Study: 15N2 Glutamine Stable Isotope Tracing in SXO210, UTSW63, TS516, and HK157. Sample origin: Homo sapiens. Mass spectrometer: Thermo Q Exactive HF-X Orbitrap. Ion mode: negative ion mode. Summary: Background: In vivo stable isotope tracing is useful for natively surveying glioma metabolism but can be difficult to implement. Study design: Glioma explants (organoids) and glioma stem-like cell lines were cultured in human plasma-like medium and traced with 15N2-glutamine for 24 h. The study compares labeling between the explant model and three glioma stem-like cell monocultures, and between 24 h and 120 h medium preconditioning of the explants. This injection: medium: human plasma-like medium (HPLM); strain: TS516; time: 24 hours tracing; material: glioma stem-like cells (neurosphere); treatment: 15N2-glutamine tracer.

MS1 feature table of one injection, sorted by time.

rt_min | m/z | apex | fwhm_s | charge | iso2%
1.09 | 311.974 | 5.0e5 | 6 | - | -
1.09 | 339.326 | 3.0e5 | 7 | - | -
1.09 | 164.035 | 1.7e5 | 7 | - | -
1.09 | 163.076 | 1.2e5 | 19 | - | -
1.11 | 242.176 | 9.0e5 | 9 | 1 | -
1.11 | 742.539 | 9.0e5 | 15 | 1 | -
1.11 | 473.282 | 8.9e5 | 8 | 1 | -
1.11 | 241.049 | 8.3e5 | 5 | - | -
1.11 | 269.212 | 7.1e5 | 11 | - | -
1.11 | 309.174 | 6.8e5 | 9 | - | -
1.11 | 309.153 | 6.8e5 | 8 | - | -
1.11 | 295.137 | 6.7e5 | 7 | - | -
1.11 | 321.174 | 6.5e5 | 8 | - | -
1.11 | 700.529 | 5.9e5 | 23 | 1 | -
1.11 | 209.085 | 5.3e5 | 5 | - | -
1.11 | 279.163 | 5.0e5 | 9 | - | -
1.11 | 416.022 | 5.0e5 | 7 | - | -
1.11 | 299.259 | 4.7e5 | 10 | - | -
1.11 | 305.248 | 4.2e5 | 13 | - | -
1.11 | 714.508 | 4.1e5 | 11 | 1 | -
1.11 | 299.201 | 4.1e5 | 14 | - | -
1.11 | 303.233 | 3.8e5 | 9 | - | -
1.11 | 293.143 | 3.2e5 | 3 | - | -
1.11 | 722.513 | 3.1e5 | 11 | - | -
1.11 | 269.131 | 3.1e5 | 9 | - | -
1.11 | 844.608 | 3.0e5 | 15 | - | -
1.11 | 435.957 | 3.0e5 | 7 | - | -
1.11 | 277.184 | 2.9e5 | 8 | - | -
1.11 | 307.264 | 2.8e5 | 14 | - | -
1.11 | 267.119 | 2.7e5 | 6 | - | -
1.11 | 421.226 | 2.6e5 | 6 | - | -
1.11 | 367.358 | 2.3e5 | 10 | - | -
1.11 | 698.513 | 2.3e5 | 9 | - | -
1.11 | 307.195 | 2.0e5 | 9 | - | -
1.11 | 353.215 | 1.9e5 | 8 | - | -
1.11 | 70.817 | 1.8e5 | 13 | - | -
1.11 | 913.581 | 1.8e5 | 10 | - | -
1.11 | 187.097 | 1.6e5 | 19 | - | -
1.11 | 110.913 | 1.6e5 | 5 | - | -
1.11 | 831.504 | 1.5e5 | 7 | - | -
1.11 | 312.254 | 1.5e5 | 14 | - | -
1.11 | 289.090 | 1.3e5 | 6 | - | -
1.11 | 300.891 | 1.3e5 | 14 | - | -
1.11 | 77.631 | 1.2e5 | 5 | - | -
1.11 | 77.586 | 1.0e5 | 8 | - | -
1.12 | 220.083 | 9.2e5 | 8 | - | -
1.12 | 760.513 | 7.4e5 | 16 | - | -
1.12 | 833.519 | 7.2e5 | 9 | 1 | -
1.12 | 835.535 | 7.0e5 | 11 | 1 | -
1.12 | 883.534 | 5.6e5 | 10 | 1 | -
1.12 | 323.168 | 5.6e5 | 10 | - | -
1.12 | 509.288 | 5.5e5 | 11 | - | -
1.12 | 239.201 | 5.2e5 | 10 | 1 | -
1.12 | 251.201 | 4.4e5 | 8 | - | -
1.12 | 183.012 | 4.4e5 | 6 | - | -
1.12 | 249.153 | 4.2e5 | 7 | - | -
1.12 | 814.561 | 4.2e5 | 11 | - | -
1.12 | 267.233 | 4.1e5 | 13 | - | -
1.12 | 840.576 | 3.8e5 | 10 | 1 | -
1.12 | 838.561 | 3.6e5 | 11 | 1 | -
1.12 | 224.848 | 3.3e5 | 13 | - | -
1.12 | 353.200 | 3.2e5 | 8 | - | -
1.12 | 726.544 | 3.2e5 | 15 | - | -
1.12 | 337.184 | 2.9e5 | 7 | - | -
1.12 | 186.113 | 2.9e5 | 6 | - | -
1.12 | 87.009 | 2.6e5 | 73 | - | -
1.12 | 724.528 | 2.5e5 | 10 | - | -
1.12 | 750.544 | 2.5e5 | 8 | - | -
1.12 | 301.166 | 2.5e5 | 7 | - | -
1.12 | 276.613 | 2.3e5 | 31 | - | -
1.12 | 337.205 | 2.2e5 | 7 | - | -
1.12 | 291.160 | 2.1e5 | 8 | - | -
1.12 | 762.585 | 2.0e5 | 30 | - | -
1.12 | 748.528 | 2.0e5 | 11 | - | -
1.12 | 204.088 | 1.7e5 | 9 | - | -
1.12 | 211.134 | 1.7e5 | 15 | - | -
1.12 | 96.960 | 1.6e5 | 16 | - | -
1.12 | 758.498 | 1.5e5 | 11 | - | -
1.12 | 348.038 | 1.4e5 | 39 | - | -
1.12 | 764.524 | 1.3e5 | 15 | - | -
1.12 | 247.032 | 1.3e5 | 10 | - | -
1.12 | 301.217 | 1.2e5 | 11 | - | -
1.12 | 305.215 | 1.1e5 | 10 | - | -
1.12 | 233.154 | 1.1e5 | 16 | - | -
1.12 | 113.024 | 9.3e4 | 13 | - | -
1.12 | 74.033 | 7.1e4 | 36 | - | -
1.14 | 859.534 | 7.0e5 | 10 | 1 | -
1.14 | 213.186 | 5.6e5 | 10 | - | -
1.14 | 716.524 | 5.4e5 | 11 | 1 | -
1.14 | 276.069 | 4.7e5 | 8 | - | -
1.14 | 255.243 | 3.9e5 | 9 | - | -
1.14 | 791.564 | 3.4e5 | 22 | 1 | -
1.14 | 165.067 | 3.3e5 | 8 | - | -
1.14 | 277.217 | 3.2e5 | 8 | - | -
1.14 | 744.555 | 3.2e5 | 8 | 1 | -
1.14 | 271.228 | 2.8e5 | 18 | - | -
1.14 | 309.280 | 2.6e5 | 14 | - | -
1.14 | 773.534 | 2.2e5 | 8 | - | -
1.14 | 269.139 | 2.2e5 | 12 | - | -
1.14 | 291.200 | 2.1e5 | 9 | - | -
